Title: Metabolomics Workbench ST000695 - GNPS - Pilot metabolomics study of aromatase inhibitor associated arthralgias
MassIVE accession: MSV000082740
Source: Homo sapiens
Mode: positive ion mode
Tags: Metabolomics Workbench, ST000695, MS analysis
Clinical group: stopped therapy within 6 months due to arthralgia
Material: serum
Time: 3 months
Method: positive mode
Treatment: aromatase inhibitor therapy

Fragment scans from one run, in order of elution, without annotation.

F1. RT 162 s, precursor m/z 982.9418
{"mass": [452.3888, 525.1772, 581.2419, 637.3038, 638.3071, 654.3254, 655.3220, 675.2596, 982.9485],
 "RelativeIntensity": [31, 33, 246, 999, 54, 127, 24, 743, 334]}

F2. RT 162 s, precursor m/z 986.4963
{"mass": [581.2427, 637.3023, 638.3126, 654.3311, 659.2905, 660.2877, 675.2648, 676.2687, 682.3613, 683.3688, 986.4921],
 "RelativeIntensity": [169, 999, 52, 226, 53, 39, 57, 35, 970, 50, 244]}

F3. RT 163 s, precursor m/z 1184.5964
{"mass": [119.0863, 397.2010, 411.1784, 531.2724, 548.2991, 637.3007, 1184.5890],
 "RelativeIntensity": [22, 52, 25, 999, 108, 48, 330]}

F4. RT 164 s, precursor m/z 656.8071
{"mass": [337.0235, 525.1768, 526.1820, 527.1852, 581.2405, 582.2447, 583.2468, 584.2494, 637.3015, 638.3049, 639.3087, 640.3122, 654.3283, 656.8080],
 "RelativeIntensity": [22, 24, 43, 90, 96, 96, 406, 30, 225, 35, 999, 93, 29, 56]}

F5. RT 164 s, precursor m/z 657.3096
{"mass": [527.1821, 528.1873, 581.2394, 582.2476, 583.2457, 584.2483, 637.3000, 638.3043, 639.3080, 640.3121],
 "RelativeIntensity": [39, 55, 47, 36, 104, 302, 95, 80, 63, 999]}

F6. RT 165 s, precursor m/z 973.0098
{"mass": [525.1782, 581.2416, 582.2451, 637.3027, 638.3079, 654.3296, 655.3329],
 "RelativeIntensity": [30, 177, 75, 999, 556, 263, 136]}

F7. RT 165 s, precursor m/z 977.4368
{"mass": [581.2389, 582.2486, 637.2988, 638.3043, 639.2993, 659.2818, 660.2860, 661.2795, 977.4327],
 "RelativeIntensity": [77, 56, 146, 142, 32, 999, 63, 28, 806]}

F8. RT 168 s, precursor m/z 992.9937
{"mass": [525.1817, 581.2409, 637.3027, 638.3036, 654.3280, 695.3555, 696.3626, 992.9911],
 "RelativeIntensity": [27, 164, 999, 45, 190, 714, 31, 89]}

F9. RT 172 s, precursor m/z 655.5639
{"mass": [525.1790, 526.1826, 581.2410, 582.2449, 638.3069, 655.5585],
 "RelativeIntensity": [26, 72, 50, 364, 999, 20]}

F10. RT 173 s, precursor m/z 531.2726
{"mass": [119.0857, 133.0645, 135.0798, 235.1509, 243.1040, 263.1274, 307.1170, 397.2004, 411.1780, 531.2717],
 "RelativeIntensity": [579, 89, 14, 23, 17, 100, 45, 80, 60, 999]}

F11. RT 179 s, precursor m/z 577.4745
{"mass": [119.0863, 120.0896, 133.0655, 263.1269, 264.1334, 307.1211, 397.1992, 398.2043, 411.1808, 412.1823, 531.2751, 532.2759, 559.4694, 577.4767],
 "RelativeIntensity": [247, 86, 45, 68, 52, 24, 49, 108, 25, 50, 75, 999, 43, 63]}

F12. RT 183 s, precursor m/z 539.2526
{"mass": [100.0289, 104.1097, 107.0477, 121.0609, 124.9954, 129.0738, 131.0503, 131.0873, 133.0671, 141.0726, 144.0603, 147.0814, 159.0817, 175.0101, 175.0175, 184.0728, 185.0755, 195.0358, 211.0147, 227.0482, 231.0801, 253.1232, 287.1378, 374.9990, 455.1202, 479.1889, 483.1806, 483.2136, 504.4117, 504.4402, 521.3701, 521.4018, 522.4005, 522.4166, 522.4521, 539.2561],
 "RelativeIntensity": [11, 40, 55, 9, 6, 6, 11, 48, 22, 20, 17, 20, 269, 41, 58, 67, 40, 8, 12, 8, 96, 31, 14, 11, 24, 12, 172, 12, 6, 19, 100, 11, 6, 13, 13, 999]}

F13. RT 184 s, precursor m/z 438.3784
{"mass": [89.0571, 89.0640, 115.0731, 133.0880, 143.1046, 149.0240, 169.0262, 195.0332, 195.1155, 239.1479, 256.9588, 378.1844, 403.3232, 421.2711, 421.3480, 421.3705, 438.3813],
 "RelativeIntensity": [93, 38, 33, 236, 37, 94, 127, 65, 36, 967, 49, 30, 62, 90, 539, 42, 999]}

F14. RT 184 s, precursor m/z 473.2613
{"mass": [59.0619, 88.0734, 116.9661, 195.0319, 201.0465, 279.0808, 279.0951, 473.2605],
 "RelativeIntensity": [176, 26, 42, 133, 20, 23, 46, 999]}

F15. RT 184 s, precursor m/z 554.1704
{"mass": [73.0475, 207.0305, 223.0634, 225.0474, 266.9992, 281.0493, 297.0818, 299.0581, 341.0120, 355.0692, 371.1007, 420.1863, 445.1182, 519.1388, 537.1465, 537.4393, 554.1699],
 "RelativeIntensity": [21, 87, 273, 43, 174, 250, 34, 34, 38, 680, 999, 38, 30, 50, 96, 37, 208]}

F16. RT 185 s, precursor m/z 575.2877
{"mass": [119.0843, 215.1490, 223.0540, 271.2023, 279.1185, 321.0226, 335.1805, 377.0876, 377.1271, 389.3399, 433.1515, 539.4405, 557.4555, 575.2859],
 "RelativeIntensity": [35, 41, 71, 35, 35, 51, 160, 172, 21, 28, 999, 33, 170, 131]}

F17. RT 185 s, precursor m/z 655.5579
{"mass": [59.0637, 393.0854, 526.1884, 581.2368, 582.2437, 638.3064, 655.5643],
 "RelativeIntensity": [22, 20, 77, 58, 375, 999, 153]}

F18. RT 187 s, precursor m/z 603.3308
{"mass": [59.0636, 183.0433, 195.0300, 217.0173, 221.1765, 229.0031, 259.0690, 314.2167, 323.2797, 323.3001, 407.2775, 435.1724, 543.3755, 545.2751, 545.3097, 557.0005, 585.4718, 603.3311],
 "RelativeIntensity": [63, 42, 10, 35, 18, 54, 8, 13, 52, 13, 19, 176, 69, 17, 11, 6, 21, 999]}

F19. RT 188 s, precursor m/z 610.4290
{"mass": [133.1010, 151.0761, 194.0661, 195.0340, 217.0881, 279.2298, 297.2460, 355.0620, 417.3724, 434.3664, 441.3750, 482.3698, 495.3849, 539.4476, 557.3828, 557.4077, 557.4471, 557.4770, 575.4414, 575.4684, 593.3934, 593.4283, 593.4661, 593.4865, 610.4272],
 "RelativeIntensity": [18, 318, 26, 23, 31, 32, 32, 40, 846, 44, 24, 160, 24, 18, 270, 24, 50, 19, 47, 30, 60, 28, 101, 39, 999]}

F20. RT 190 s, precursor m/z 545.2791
{"mass": [144.9422, 165.0288, 183.0388, 229.0020, 379.1039, 435.1693, 545.2743],
 "RelativeIntensity": [32, 78, 143, 361, 100, 999, 514]}

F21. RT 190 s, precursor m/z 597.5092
{"mass": [59.0616, 123.0456, 124.0471, 165.0919, 179.1133, 195.0332, 263.2375, 281.2495, 294.2513, 298.2570, 299.2626, 301.2254, 317.2651, 319.2187, 389.3251, 403.3583, 404.3592, 417.3667, 428.3666, 429.3734, 526.4622, 537.2865, 543.4868, 544.3765, 544.4802, 561.4833, 562.3873, 562.4890, 579.4962, 580.5010, 597.5104],
 "RelativeIntensity": [43, 53, 36, 35, 32, 132, 96, 193, 21, 21, 51, 42, 111, 72, 24, 107, 412, 25, 58, 84, 49, 58, 42, 56, 177, 107, 60, 999, 199, 374, 170]}

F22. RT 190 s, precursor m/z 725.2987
{"mass": [116.9683, 134.9834, 195.0350, 195.0620, 725.2920],
 "RelativeIntensity": [106, 32, 999, 23, 503]}

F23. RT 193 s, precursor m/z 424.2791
{"mass": [133.0879, 149.0230, 152.9990, 156.9808, 158.9939, 170.9954, 230.2486, 239.1490, 323.2252, 341.1933, 341.2335, 342.2000, 360.2076, 364.1958, 364.2525, 383.2391, 383.2837, 389.3078, 389.3445, 407.2351, 407.2785, 407.3361],
 "RelativeIntensity": [24, 59, 22, 23, 28, 23, 22, 130, 999, 47, 253, 169, 25, 28, 44, 171, 22, 20, 27, 50, 32, 90]}

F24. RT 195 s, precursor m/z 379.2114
{"mass": [76.0411, 81.0723, 140.0005, 145.1026, 149.0190, 185.1291, 195.0304, 205.1936, 251.2032, 269.2136, 308.2200, 326.2322, 338.1951, 344.2304, 344.2504, 362.2516, 362.3170],
 "RelativeIntensity": [37, 70, 61, 62, 84, 70, 144, 25, 641, 113, 301, 910, 368, 111, 398, 999, 131]}

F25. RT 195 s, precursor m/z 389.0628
{"mass": [116.9683, 134.9783, 195.0357, 329.2465, 371.0510, 372.3125, 389.0664],
 "RelativeIntensity": [312, 44, 999, 97, 164, 25, 70]}

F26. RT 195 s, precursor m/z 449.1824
{"mass": [83.0480, 104.9939, 117.0096, 147.0181, 147.0823, 149.0335, 179.0448, 197.0529, 213.0112, 243.0146, 315.1333, 323.1794, 347.1728, 361.0925, 367.2743, 367.2944, 372.0880, 389.2529, 389.2766, 417.1443, 417.1619, 449.1826],
 "RelativeIntensity": [26, 40, 130, 57, 13, 32, 42, 15, 114, 402, 14, 19, 29, 94, 142, 30, 20, 87, 31, 93, 78, 999]}

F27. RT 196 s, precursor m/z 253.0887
{"mass": [59.0630, 88.9377, 114.9544, 116.9680, 134.9806, 152.9901, 159.0157, 195.0357, 253.0910],
 "RelativeIntensity": [422, 26, 31, 769, 33, 38, 28, 999, 137]}

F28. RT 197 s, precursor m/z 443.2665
{"mass": [309.2097, 323.2246, 327.2227, 341.2361, 359.2462, 383.2409, 383.2878, 401.2603, 443.2616],
 "RelativeIntensity": [240, 999, 52, 271, 27, 232, 29, 32, 275]}

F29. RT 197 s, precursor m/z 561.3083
{"mass": [217.0175, 235.0210, 367.2820, 405.3678, 443.2654, 519.2943, 561.3099],
 "RelativeIntensity": [999, 21, 160, 63, 66, 32, 509]}

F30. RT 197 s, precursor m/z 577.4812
{"mass": [119.0865, 148.8866, 232.9851, 277.2231, 293.0091, 319.2637, 337.2532, 405.3625, 435.3482, 449.3616, 477.3919, 489.3828, 517.2538, 517.3472, 519.3651, 523.4514, 535.2556, 536.2347, 541.4509, 541.4747, 559.4625, 577.4824],
 "RelativeIntensity": [24, 39, 181, 32, 52, 23, 24, 48, 20, 159, 42, 43, 999, 55, 29, 37, 131, 122, 41, 22, 401, 553]}

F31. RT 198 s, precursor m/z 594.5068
{"mass": [279.2326, 281.2357, 293.2479, 364.1683, 373.3206, 405.3681, 419.3860, 420.2420, 429.3397, 433.3392, 435.3500, 449.3709, 459.3878, 463.3668, 477.4099, 523.4547, 541.4570, 559.4705, 577.4785],
 "RelativeIntensity": [59, 21, 27, 33, 26, 111, 97, 36, 26, 21, 24, 28, 21, 36, 35, 85, 80, 999, 684]}

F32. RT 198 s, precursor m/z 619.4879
{"mass": [339.2505, 537.2350, 619.4860],
 "RelativeIntensity": [103, 6, 999]}

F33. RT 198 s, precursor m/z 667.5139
{"mass": [309.2113, 323.2268, 327.2237, 340.1505, 341.2333, 383.2335, 383.2516, 401.2726, 473.3574, 607.4939, 610.0734, 625.4963, 625.5262, 626.0803, 626.1018, 626.1237, 650.4205, 650.4564, 667.5129],
 "RelativeIntensity": [200, 502, 81, 11, 164, 30, 46, 15, 21, 519, 19, 38, 24, 29, 49, 24, 24, 20, 999]}

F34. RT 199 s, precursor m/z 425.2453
{"mass": [80.9460, 158.9747, 160.9913, 172.9987, 183.0495, 195.1195, 201.0215, 203.0355, 215.0282, 231.0765, 323.2305, 324.2299, 341.2269, 342.2358, 343.1920, 361.1953, 366.1313, 367.2833, 384.2030, 384.2210, 384.2489, 402.2590, 425.2447],
 "RelativeIntensity": [72, 211, 108, 122, 102, 48, 33, 33, 34, 35, 125, 519, 21, 278, 999, 44, 88, 89, 45, 272, 181, 70, 278]}

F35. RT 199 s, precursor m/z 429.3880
{"mass": [59.0624, 111.1153, 165.0914, 195.0336, 288.2017, 345.1684, 384.3361, 411.2907],
 "RelativeIntensity": [118, 243, 395, 943, 261, 999, 452, 156]}

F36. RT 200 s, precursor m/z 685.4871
{"mass": [401.2138, 401.2433, 401.2576, 429.0903, 433.2437, 627.1105, 667.4664, 668.3327, 685.4927],
 "RelativeIntensity": [27, 81, 81, 83, 251, 101, 69, 35, 999]}

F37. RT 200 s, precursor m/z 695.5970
{"mass": [59.0615, 59.0675, 184.0697, 217.0209, 350.2977, 350.3056, 351.3078, 355.2227, 358.2375, 411.0472, 580.5027, 635.4324, 635.4550, 635.4933, 695.5999],
 "RelativeIntensity": [99, 23, 41, 167, 38, 94, 999, 95, 76, 295, 24, 51, 316, 76, 106]}

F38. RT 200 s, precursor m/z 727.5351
{"mass": [309.2099, 323.2245, 323.2552, 327.2187, 341.2412, 382.2651, 383.2490, 443.2696, 607.4908, 625.4981, 667.5143, 685.5474, 686.4788, 686.5073, 727.5377],
 "RelativeIntensity": [126, 186, 26, 47, 110, 28, 162, 225, 358, 29, 999, 49, 27, 38, 184]}

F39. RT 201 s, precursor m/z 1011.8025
{"mass": [309.2051, 323.2229, 327.2179, 383.2509, 415.2058, 415.2224, 431.3766, 432.2286, 443.1680, 443.2622, 475.2883, 667.5145, 685.5281, 727.2631, 727.4192, 727.4839, 727.5398, 727.5693, 951.6752, 951.7546, 951.7956, 994.7074, 1011.8037],
 "RelativeIntensity": [56, 29, 26, 43, 39, 36, 28, 53, 29, 23, 24, 999, 21, 29, 74, 37, 93, 37, 67, 25, 163, 26, 424]}

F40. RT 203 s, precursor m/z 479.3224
{"mass": [59.0632, 116.9698, 195.0329, 196.0350, 285.1154, 309.2045, 314.9799, 314.9955, 323.2227, 358.9653, 383.2477, 383.2727, 419.2221, 443.2552, 444.3538],
 "RelativeIntensity": [999, 222, 718, 41, 347, 439, 261, 52, 740, 167, 115, 316, 60, 804, 248]}
